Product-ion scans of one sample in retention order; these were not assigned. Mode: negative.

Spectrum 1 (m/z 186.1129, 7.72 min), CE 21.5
  Ion m/z INTENSITY
===================
   50.918         4
   66.994         4
   71.072        11
   71.077        13
   71.081        10
   76.909         4
  125.096        57
  142.897        11
  154.862         5
  158.892        16
  186.113       100

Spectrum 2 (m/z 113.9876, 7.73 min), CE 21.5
  Ion m/z INTENSITY
===================
   68.994       100
   69.998        82
   97.930        63
  113.988        19

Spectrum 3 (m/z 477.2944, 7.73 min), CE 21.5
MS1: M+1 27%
  Ion m/z INTENSITY
===================
   70.538         9
  163.033       100
  477.294         5

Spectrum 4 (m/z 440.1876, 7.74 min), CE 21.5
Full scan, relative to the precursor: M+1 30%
  Ion m/z INTENSITY
===================
   52.958        12
   53.926        11
   82.030        11
   99.924        75
  100.932        17
  115.919        35
  143.895        13
  144.922        48
  313.052        13
  395.189       100

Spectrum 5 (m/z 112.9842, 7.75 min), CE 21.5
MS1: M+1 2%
  Ion m/z INTENSITY
===================
   68.994       100
  112.984         9

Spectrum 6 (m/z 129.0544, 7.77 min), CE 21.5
  Ion m/z INTENSITY
===================
   52.947        19
   84.937        27
   84.984        29
   85.028        44
   99.924       100
  101.023        22
  118.906        20
  129.054        24

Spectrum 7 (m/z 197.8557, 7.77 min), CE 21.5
  Ion m/z INTENSITY
===================
   60.016         2
   71.075         9
   71.080         4
   71.083         3
   97.930         3
  153.091         3
  176.047         2
  194.225         2
  197.856       100

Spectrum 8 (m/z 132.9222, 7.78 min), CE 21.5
  Ion m/z INTENSITY
===================
  100.932        11
  115.919       100
  116.919         4
  132.922        19

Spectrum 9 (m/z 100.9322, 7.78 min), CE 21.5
  Ion m/z INTENSITY
===================
   99.924        25
  100.896         1
  100.902         1
  100.925        23
  100.932       100
  100.965         1

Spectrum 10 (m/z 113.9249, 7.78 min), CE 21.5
  Ion m/z INTENSITY
===================
   68.994        19
   69.998        18
   97.930        11
  113.925       100

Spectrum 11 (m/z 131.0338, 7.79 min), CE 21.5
  Ion m/z INTENSITY
===================
   87.044        15
   98.938         5
   99.924        38
  113.925       100
  131.034         5

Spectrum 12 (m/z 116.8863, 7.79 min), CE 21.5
  Ion m/z INTENSITY
===================
   99.924       100
  100.925        17
  116.887         6

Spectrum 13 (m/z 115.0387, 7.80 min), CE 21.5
  Ion m/z INTENSITY
===================
   68.994         7
   97.930         9
   99.924       100

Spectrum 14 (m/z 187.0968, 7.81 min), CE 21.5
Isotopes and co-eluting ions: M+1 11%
  Ion m/z INTENSITY
===================
   52.990         2
   59.012         3
   99.924         3
  113.925         4
  115.920         4
  125.096        55
  126.099         3
  142.897         7
  143.898        12
  158.892         8
  159.892        10
  169.086         3
  187.097       100

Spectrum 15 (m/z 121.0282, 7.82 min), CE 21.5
  Ion m/z INTENSITY
===================
   74.075         4
  121.028       100

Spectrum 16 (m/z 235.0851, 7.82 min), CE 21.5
  Ion m/z INTENSITY
===================
   90.932       100
  106.927        46
  134.893        53
  145.016        97
  146.959        72
  190.928        31
  193.888        37
  199.851        86
  219.274        32

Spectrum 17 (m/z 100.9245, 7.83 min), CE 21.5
  Ion m/z INTENSITY
===================
   99.924        28
  100.896         1
  100.925        25
  100.932       100
  100.964         1

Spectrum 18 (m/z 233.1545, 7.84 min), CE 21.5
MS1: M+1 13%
  Ion m/z INTENSITY
===================
   53.045         1
   68.993        12
   68.997         7
   83.049         1
  135.947         1
  181.796         1
  233.154       100

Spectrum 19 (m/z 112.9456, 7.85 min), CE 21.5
  Ion m/z INTENSITY
===================
   68.994       100

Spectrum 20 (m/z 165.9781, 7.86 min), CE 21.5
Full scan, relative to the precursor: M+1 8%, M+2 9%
  Ion m/z INTENSITY
===================
  165.836         1
  165.978       100
  166.009         1
  166.051         1

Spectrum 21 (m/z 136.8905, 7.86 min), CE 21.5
  Ion m/z INTENSITY
===================
   93.033         9
   93.045         1
  136.891       100

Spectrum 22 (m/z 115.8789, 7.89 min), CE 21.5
  Ion m/z INTENSITY
===================
   99.924       100
  115.879         6

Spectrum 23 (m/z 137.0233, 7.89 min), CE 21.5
  Ion m/z INTENSITY
===================
   70.053       100
   93.033        94
  100.861        10
  137.023        96

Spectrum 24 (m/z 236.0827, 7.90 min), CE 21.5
  Ion m/z INTENSITY
===================
   58.022        11
   91.930        25
  103.919        32
  107.925        18
  145.930        24
  146.938        14
  174.009        35
  176.024        77
  178.040       100
  236.083        18

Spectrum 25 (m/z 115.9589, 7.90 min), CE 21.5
  Ion m/z INTENSITY
===================
   99.924       100
  115.962         5

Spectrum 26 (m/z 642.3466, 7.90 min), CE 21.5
  Ion m/z INTENSITY
===================
   71.101        14
  100.932        14
  115.919        40
  158.975       100
  404.198         6
  500.367        10

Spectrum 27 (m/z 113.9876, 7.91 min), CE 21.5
  Ion m/z INTENSITY
===================
   68.994       100
   69.998        86
   97.930        64
  113.988        13

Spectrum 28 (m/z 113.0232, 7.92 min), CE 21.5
  Ion m/z INTENSITY
===================
   68.994       100

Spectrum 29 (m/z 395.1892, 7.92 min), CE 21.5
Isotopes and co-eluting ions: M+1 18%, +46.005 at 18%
  Ion m/z INTENSITY
===================
  116.927         7
  247.937         2
  382.087         2
  395.190       100

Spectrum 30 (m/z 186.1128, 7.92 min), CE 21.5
  Ion m/z INTENSITY
===================
  117.065         4
  125.096        69
  130.012         4
  142.897         7
  158.892        18
  183.188         4
  186.113       100

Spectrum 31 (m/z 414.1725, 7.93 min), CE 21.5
  Ion m/z INTENSITY
===================
   99.924        53
  100.932        14
  115.919        23
  144.922        35
  173.214        11
  369.174       100

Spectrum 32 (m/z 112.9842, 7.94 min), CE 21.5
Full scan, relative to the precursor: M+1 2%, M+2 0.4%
  Ion m/z INTENSITY
===================
   68.994       100
  112.984         9

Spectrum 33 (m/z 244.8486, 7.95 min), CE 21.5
  Ion m/z INTENSITY
===================
   99.924        19
  180.988         7
  200.858       100

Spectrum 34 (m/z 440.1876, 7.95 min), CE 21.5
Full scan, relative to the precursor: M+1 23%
  Ion m/z INTENSITY
===================
   56.067        16
   71.022        70
   73.055        17
   99.924        77
  100.933        21
  115.919        40
  128.102        18
  135.033        18
  144.923        42
  193.931        20
  304.865        18
  395.189       100
  428.885        18

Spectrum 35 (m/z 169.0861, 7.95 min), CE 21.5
  Ion m/z INTENSITY
===================
   71.049        11
   97.064         7
  116.976         6
  125.059        19
  125.096       100
  154.039         7
  169.085        41

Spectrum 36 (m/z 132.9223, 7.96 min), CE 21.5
  Ion m/z INTENSITY
===================
  100.932         9
  115.919       100
  116.920         4
  132.922        19

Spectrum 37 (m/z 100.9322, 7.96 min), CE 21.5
  Ion m/z INTENSITY
===================
   83.929         1
  100.932       100

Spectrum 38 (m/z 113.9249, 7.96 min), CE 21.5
  Ion m/z INTENSITY
===================
   59.049         1
   68.994        17
   69.998        15
   97.930        12
  113.925       100

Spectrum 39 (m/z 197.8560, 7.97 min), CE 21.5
  Ion m/z INTENSITY
===================
   61.987         2
   69.655        26
   70.864         2
   76.432         2
   77.468         2
   97.265         2
   97.930         4
  102.467         2
  109.522         2
  113.371         2
  139.194         2
  169.737         2
  197.856       100

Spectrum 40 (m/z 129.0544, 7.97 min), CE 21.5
  Ion m/z INTENSITY
===================
   52.990        10
   84.937        17
   84.984        25
   85.028        29
   99.924       100
  100.925        16
  129.054        12

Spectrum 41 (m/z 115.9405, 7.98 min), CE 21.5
  Ion m/z INTENSITY
===================
   71.077         5
   99.924       100

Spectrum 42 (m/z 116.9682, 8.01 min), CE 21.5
  Ion m/z INTENSITY
===================
   99.924       100
  100.925        15

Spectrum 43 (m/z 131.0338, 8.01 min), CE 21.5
  Ion m/z INTENSITY
===================
   85.065         6
   87.044        16
   98.937         6
   99.924        36
  113.925       100
  131.033         6

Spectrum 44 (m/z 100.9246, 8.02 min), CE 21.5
  Ion m/z INTENSITY
===================
   99.924        28
  100.899         1
  100.925        26
  100.932       100

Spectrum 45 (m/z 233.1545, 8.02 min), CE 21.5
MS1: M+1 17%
  Ion m/z INTENSITY
===================
   59.047         1
   83.049         1
  107.858         1
  158.037         1
  199.255         1
  204.070         1
  224.273         1
  233.154       100

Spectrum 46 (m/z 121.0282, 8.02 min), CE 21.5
  Ion m/z INTENSITY
===================
   77.028         3
   94.028         3
  100.924         4
  121.028       100

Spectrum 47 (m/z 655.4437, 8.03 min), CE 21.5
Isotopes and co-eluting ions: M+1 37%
  Ion m/z INTENSITY
===================
  111.080         4
  125.096         3
  173.081         5
  187.097         4
  229.107         2
  243.124         2
  255.232         5
  399.200         2
  417.216         9
  485.349        10
  499.364        10
  501.124         2
  546.060         2
  655.444       100

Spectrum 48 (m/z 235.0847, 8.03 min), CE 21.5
  Ion m/z INTENSITY
===================
   73.000        36
   90.932        74
  103.919        53
  134.893        67
  140.937        28
  145.016        97
  146.959        80
  173.010        39
  199.850       100

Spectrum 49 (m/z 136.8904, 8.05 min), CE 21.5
  Ion m/z INTENSITY
===================
   64.915         1
   65.937         1
   93.033         9
   93.045         1
   99.924         1
  116.914         1
  136.891       100

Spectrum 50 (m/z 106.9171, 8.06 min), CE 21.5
  Ion m/z INTENSITY
===================
   65.997        22
   85.907        17
   89.925        33
   96.079        16
  106.917       100

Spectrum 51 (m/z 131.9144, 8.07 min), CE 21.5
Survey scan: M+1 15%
  Ion m/z INTENSITY
===================
   99.924         6
  100.932         6
  115.919       100

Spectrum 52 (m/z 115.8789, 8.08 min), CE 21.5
  Ion m/z INTENSITY
===================
   99.924       100
  115.879         5

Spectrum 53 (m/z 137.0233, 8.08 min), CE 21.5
  Ion m/z INTENSITY
===================
   93.033        90
  137.023       100

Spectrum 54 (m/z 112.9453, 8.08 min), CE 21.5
  Ion m/z INTENSITY
===================
   68.994       100

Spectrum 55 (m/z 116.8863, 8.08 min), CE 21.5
  Ion m/z INTENSITY
===================
   70.966         7
   99.924       100
  100.925        16
  116.889         5

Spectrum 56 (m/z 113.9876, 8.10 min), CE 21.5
  Ion m/z INTENSITY
===================
   68.994       100
   69.998        94
   97.930        79
  113.988        27

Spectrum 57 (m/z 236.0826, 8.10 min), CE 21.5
  Ion m/z INTENSITY
===================
   87.020        13
   91.930        26
   99.870        10
  103.919        37
  145.930        14
  146.998        11
  174.009        31
  176.025        86
  178.040       100
  190.928        17
  236.082        35

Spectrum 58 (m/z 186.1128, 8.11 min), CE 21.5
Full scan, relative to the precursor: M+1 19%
  Ion m/z INTENSITY
===================
   65.006         5
   99.924        10
  116.927         6
  124.076         5
  125.096        69
  139.888         5
  141.903         5
  142.897        10
  158.892        13
  186.113       100

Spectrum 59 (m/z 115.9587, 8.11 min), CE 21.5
  Ion m/z INTENSITY
===================
   70.342        13
   99.924       100

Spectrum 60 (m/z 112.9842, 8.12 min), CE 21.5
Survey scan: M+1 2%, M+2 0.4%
  Ion m/z INTENSITY
===================
   68.994       100
  112.984         9

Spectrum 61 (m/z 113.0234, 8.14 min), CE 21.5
  Ion m/z INTENSITY
===================
   68.994       100

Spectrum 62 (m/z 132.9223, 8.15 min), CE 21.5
  Ion m/z INTENSITY
===================
  100.932        11
  115.919       100
  116.920         5
  132.922        19

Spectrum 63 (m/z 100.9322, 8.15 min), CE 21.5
  Ion m/z INTENSITY
===================
   83.929         1
  100.932       100

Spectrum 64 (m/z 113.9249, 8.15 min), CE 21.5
  Ion m/z INTENSITY
===================
   68.994        19
   69.998        16
   97.930        12
  113.925       100

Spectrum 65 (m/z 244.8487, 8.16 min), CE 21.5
  Ion m/z INTENSITY
===================
   70.083         4
   70.087        20
   99.924        17
  180.988        12
  200.858       100

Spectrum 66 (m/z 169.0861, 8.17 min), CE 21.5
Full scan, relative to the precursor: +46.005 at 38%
  Ion m/z INTENSITY
===================
   59.046         7
   71.049        12
   90.910         7
   97.064         6
  107.962         7
  125.059        14
  125.096       100
  134.894         7
  169.086        41

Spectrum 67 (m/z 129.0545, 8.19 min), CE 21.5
  Ion m/z INTENSITY
===================
   84.937        17
   84.984        35
   85.028        31
   99.924       100
  101.023        20
  102.031        16
  129.055        23

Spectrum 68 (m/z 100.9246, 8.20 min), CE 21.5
  Ion m/z INTENSITY
===================
   99.924        26
  100.897         1
  100.925        24
  100.932       100
  100.964         1

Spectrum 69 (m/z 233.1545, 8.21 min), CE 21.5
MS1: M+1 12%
  Ion m/z INTENSITY
===================
  131.970         1
  195.941         1
  233.154       100

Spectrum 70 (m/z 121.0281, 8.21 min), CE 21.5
  Ion m/z INTENSITY
===================
   94.028         4
  100.924         4
  121.028       100

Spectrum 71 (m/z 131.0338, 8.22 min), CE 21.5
  Ion m/z INTENSITY
===================
   70.953        13
   85.065        10
   87.044        12
   98.938         7
   99.924        33
  113.925       100
  131.033         8

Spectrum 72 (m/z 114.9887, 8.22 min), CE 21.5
  Ion m/z INTENSITY
===================
   68.994         8
   97.930        10
   99.924       100

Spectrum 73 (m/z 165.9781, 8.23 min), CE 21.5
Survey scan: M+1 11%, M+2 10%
  Ion m/z INTENSITY
===================
   70.703         5
  165.978       100

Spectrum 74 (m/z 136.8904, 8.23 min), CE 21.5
  Ion m/z INTENSITY
===================
   72.962         1
   90.096         1
   93.033        13
  136.891       100

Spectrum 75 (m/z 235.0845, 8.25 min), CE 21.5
  Ion m/z INTENSITY
===================
   71.076        81
   71.080        46
   71.083        32
   90.932        59
  101.917        25
  103.919        26
  106.927        30
  134.952        27
  145.015       100
  146.958        68
  173.011        27
  178.040        33
  199.851        41
  232.757        24

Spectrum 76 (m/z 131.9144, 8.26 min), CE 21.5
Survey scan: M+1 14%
  Ion m/z INTENSITY
===================
   99.924         7
  100.932         6
  115.919       100

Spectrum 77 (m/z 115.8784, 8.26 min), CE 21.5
  Ion m/z INTENSITY
===================
   68.868        14
   68.873        10
   99.924       100
  115.879         6

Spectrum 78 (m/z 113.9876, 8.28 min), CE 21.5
  Ion m/z INTENSITY
===================
   68.994       100
   69.998        82
   97.930        59
  113.988        14

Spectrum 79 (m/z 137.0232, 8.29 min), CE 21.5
  Ion m/z INTENSITY
===================
   93.033        97
  109.028        15
  137.023       100

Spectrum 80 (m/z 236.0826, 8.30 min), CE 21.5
  Ion m/z INTENSITY
===================
   70.942         9
   91.930        33
  103.919        30
  107.925        10
  112.984        12
  174.009        26
  176.024        87
  178.040       100
  199.850        13
  236.083        18

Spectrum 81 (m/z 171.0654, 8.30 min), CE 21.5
  Ion m/z INTENSITY
===================
   70.931        74
  105.100        16
  127.075       100
  127.112        20
  131.824        18
  171.065        35

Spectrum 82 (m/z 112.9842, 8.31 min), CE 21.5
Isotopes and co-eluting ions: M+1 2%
  Ion m/z INTENSITY
===================
   68.994       100
  112.984         9

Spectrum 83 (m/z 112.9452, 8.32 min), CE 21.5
  Ion m/z INTENSITY
===================
   68.994       100

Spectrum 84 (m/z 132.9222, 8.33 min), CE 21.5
  Ion m/z INTENSITY
===================
  100.932         8
  115.919       100
  132.922        19

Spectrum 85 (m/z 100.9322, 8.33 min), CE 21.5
  Ion m/z INTENSITY
===================
   83.929         1
  100.932       100

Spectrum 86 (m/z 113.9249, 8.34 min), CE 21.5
  Ion m/z INTENSITY
===================
   68.994        20
   69.998        17
   97.930        10
  113.925       100

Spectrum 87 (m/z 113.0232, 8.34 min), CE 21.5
  Ion m/z INTENSITY
===================
   68.994       100

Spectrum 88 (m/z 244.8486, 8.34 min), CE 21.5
  Ion m/z INTENSITY
===================
   99.924        16
  180.989        10
  200.858       100

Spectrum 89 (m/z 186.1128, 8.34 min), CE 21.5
  Ion m/z INTENSITY
===================
  111.009         5
  112.984         5
  125.096        59
  127.889         5
  142.897        11
  158.892        14
  186.113       100

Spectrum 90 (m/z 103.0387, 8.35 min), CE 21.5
  Ion m/z INTENSITY
===================
   57.033       100
   59.049        26
   99.924        30
  100.924        99
  103.039        34

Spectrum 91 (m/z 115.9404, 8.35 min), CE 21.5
  Ion m/z INTENSITY
===================
   71.074         6
   99.924       100
  100.925         4

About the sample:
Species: Solanum lycopersicum
Acquired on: Thermo Q Exactive Plus Orbitrap
Extract: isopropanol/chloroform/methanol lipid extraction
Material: roots
Treatment: hypoxia (48 h waterlogging)
Strain: Moneymaker
Method: C30 reversed phase, negative mode
Run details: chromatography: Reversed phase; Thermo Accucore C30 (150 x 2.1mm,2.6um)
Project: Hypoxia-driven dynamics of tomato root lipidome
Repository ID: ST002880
